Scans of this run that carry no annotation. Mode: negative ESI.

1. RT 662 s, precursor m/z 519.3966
strong (>30%): 473.385
medium (5-30%): 219.085 281.620 474.388

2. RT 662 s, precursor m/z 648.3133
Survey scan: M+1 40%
strong (>30%): 115.015 126.907 213.185

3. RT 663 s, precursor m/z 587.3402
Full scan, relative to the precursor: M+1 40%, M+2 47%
strong (>30%): 255.230 255.238 533.351
medium (5-30%): 112.982 534.345 535.358

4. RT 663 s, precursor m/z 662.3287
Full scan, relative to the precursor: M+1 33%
strong (>30%): 363.185 531.371 601.450 617.485 618.488
medium (5-30%): 105.019 214.834 312.292 364.188 602.462 618.583

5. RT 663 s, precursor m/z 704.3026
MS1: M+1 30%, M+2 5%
strong (>30%): 312.291 642.576 643.578
medium (5-30%): 126.907 138.030 313.292 641.574 641.824 641.920 642.609 644.578

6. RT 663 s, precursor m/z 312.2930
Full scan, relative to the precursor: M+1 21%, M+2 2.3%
strong (>30%): 264.271 265.274 312.291
medium (5-30%): 266.286

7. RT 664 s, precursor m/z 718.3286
strong (>30%): 312.291
medium (5-30%): 313.294
weak (<5%): 126.905 282.982 314.298 514.273 534.284 578.272

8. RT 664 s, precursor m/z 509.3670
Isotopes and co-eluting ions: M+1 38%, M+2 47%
strong (>30%): 363.184 365.187

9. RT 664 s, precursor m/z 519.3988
strong (>30%): 473.385 474.387
medium (5-30%): 219.086 475.377 475.392 517.415

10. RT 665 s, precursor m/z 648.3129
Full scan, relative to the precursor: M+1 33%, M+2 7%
strong (>30%): 126.905

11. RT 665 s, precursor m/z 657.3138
strong (>30%): 285.067 323.107 612.330
medium (5-30%): 126.906 226.260 283.069 284.074 324.111 325.112 611.327 655.303 657.320

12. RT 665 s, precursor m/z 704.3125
strong (>30%): 312.290 642.573 643.576
medium (5-30%): 126.898 126.905 641.572 644.589

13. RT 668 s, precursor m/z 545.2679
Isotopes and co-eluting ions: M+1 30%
strong (>30%): 126.905
medium (5-30%): 124.924 467.232

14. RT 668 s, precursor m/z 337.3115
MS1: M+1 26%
strong (>30%): 337.310

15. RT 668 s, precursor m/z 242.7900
strong (>30%): 112.988

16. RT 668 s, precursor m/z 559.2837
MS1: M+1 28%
strong (>30%): 254.222 294.785 339.850 501.416

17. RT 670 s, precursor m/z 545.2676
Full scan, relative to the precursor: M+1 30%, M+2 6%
strong (>30%): 124.925 126.905
medium (5-30%): 126.922 185.060 467.237

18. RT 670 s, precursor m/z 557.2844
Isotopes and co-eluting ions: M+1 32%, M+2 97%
strong (>30%): 138.940 393.345

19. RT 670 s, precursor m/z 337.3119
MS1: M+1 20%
strong (>30%): 337.311
medium (5-30%): 336.321

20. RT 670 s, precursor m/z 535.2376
strong (>30%): 473.385 474.389
medium (5-30%): 475.381 476.389 533.352
weak (<5%): 126.904 219.086 476.368

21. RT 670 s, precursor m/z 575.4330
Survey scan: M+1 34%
strong (>30%): 557.424 575.436
medium (5-30%): 240.791 558.420

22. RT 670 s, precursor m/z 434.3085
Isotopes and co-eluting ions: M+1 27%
strong (>30%): 312.293 337.316 338.308 338.316

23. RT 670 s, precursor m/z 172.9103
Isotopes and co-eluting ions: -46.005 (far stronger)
strong (>30%): 136.934 154.949

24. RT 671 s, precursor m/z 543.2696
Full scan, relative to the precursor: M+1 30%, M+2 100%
strong (>30%): 124.925 126.905
medium (5-30%): 126.924 185.062

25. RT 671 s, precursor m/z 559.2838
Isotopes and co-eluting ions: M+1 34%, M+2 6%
strong (>30%): 138.940 501.416

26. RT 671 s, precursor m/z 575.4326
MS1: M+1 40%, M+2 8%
strong (>30%): 557.421 575.428
medium (5-30%): 240.794 269.287 277.146 558.425

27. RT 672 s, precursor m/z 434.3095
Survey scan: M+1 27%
strong (>30%): 312.284 312.294 337.298 337.310

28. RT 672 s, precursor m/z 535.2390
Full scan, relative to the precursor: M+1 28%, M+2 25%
strong (>30%): 473.387 474.390
medium (5-30%): 126.905 219.087 475.388 476.382 533.348 533.366
weak (<5%): 387.274

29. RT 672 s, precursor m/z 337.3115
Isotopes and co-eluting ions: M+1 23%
strong (>30%): 337.312

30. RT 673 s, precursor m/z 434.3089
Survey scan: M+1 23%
strong (>30%): 126.906 139.021 337.313

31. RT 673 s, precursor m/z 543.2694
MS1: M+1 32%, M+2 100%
strong (>30%): 124.924 126.905 126.920 185.061

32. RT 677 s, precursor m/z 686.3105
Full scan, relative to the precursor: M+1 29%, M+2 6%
strong (>30%): 641.573
medium (5-30%): 642.577

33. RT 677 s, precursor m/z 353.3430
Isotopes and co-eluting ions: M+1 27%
strong (>30%): 353.341
medium (5-30%): 301.043

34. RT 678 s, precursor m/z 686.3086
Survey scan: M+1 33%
strong (>30%): 641.575 642.581
medium (5-30%): 126.905 457.270

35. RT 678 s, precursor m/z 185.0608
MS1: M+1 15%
strong (>30%): 101.059

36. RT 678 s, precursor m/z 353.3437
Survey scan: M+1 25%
strong (>30%): 353.347
medium (5-30%): 301.036

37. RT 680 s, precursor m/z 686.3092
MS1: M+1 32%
strong (>30%): 126.906 641.574
medium (5-30%): 642.578

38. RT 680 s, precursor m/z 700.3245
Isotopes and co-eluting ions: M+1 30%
strong (>30%): 312.290 641.575 642.574
medium (5-30%): 126.906 227.200 264.984 313.297 476.276 496.285 516.283 641.620

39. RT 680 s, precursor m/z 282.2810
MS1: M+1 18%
strong (>30%): 237.101

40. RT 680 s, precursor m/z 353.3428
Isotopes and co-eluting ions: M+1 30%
strong (>30%): 353.344

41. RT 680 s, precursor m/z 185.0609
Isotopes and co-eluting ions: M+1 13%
strong (>30%): 185.062

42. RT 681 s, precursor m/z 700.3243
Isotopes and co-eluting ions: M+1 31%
strong (>30%): 312.290 641.575
medium (5-30%): 126.904 313.297 476.274 496.277 508.390 516.286 642.572

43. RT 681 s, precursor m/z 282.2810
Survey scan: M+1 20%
strong (>30%): 281.248

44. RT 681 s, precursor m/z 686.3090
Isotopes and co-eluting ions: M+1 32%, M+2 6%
strong (>30%): 641.577
medium (5-30%): 312.285 313.292 477.275 642.574

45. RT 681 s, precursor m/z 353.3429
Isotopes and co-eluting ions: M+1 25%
strong (>30%): 353.343

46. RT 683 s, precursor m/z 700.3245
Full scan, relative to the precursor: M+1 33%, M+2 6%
strong (>30%): 312.292 641.575 642.573
medium (5-30%): 126.905 305.001 313.295 436.264 456.265 476.275 477.273 496.285 516.290 540.272

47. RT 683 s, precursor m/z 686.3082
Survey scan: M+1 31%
strong (>30%): 312.292 641.575
medium (5-30%): 126.904 327.004

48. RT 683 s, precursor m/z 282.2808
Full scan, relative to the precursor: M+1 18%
strong (>30%): 282.252 282.282

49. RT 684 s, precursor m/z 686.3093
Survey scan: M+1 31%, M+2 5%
strong (>30%): 312.293 641.573 642.573
medium (5-30%): 313.295

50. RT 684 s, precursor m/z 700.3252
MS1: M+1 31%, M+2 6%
strong (>30%): 312.289 641.575
medium (5-30%): 313.291 313.296 457.278 476.274 496.278 516.284 642.564 642.582

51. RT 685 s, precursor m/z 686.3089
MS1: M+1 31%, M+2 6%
strong (>30%): 312.290 641.575 642.564

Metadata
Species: Asparagopsis taxiformis
Instrument: Bruker timsTOF
Preparation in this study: Freeze-dried biomass extracted with DCM:MeOH 2:1, fractionated by VLC (B', D', F', H', I'); Kinetex C18 reversed phase, water/acetonitrile with formic acid gradient, timsTOF Pro 2, negative ESI, DDA.
Study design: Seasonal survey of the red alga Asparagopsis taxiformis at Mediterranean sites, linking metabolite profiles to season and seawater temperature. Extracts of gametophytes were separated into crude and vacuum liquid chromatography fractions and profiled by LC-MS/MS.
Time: Fall
Material: gametophyte thalli
Sampling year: 2022
Project: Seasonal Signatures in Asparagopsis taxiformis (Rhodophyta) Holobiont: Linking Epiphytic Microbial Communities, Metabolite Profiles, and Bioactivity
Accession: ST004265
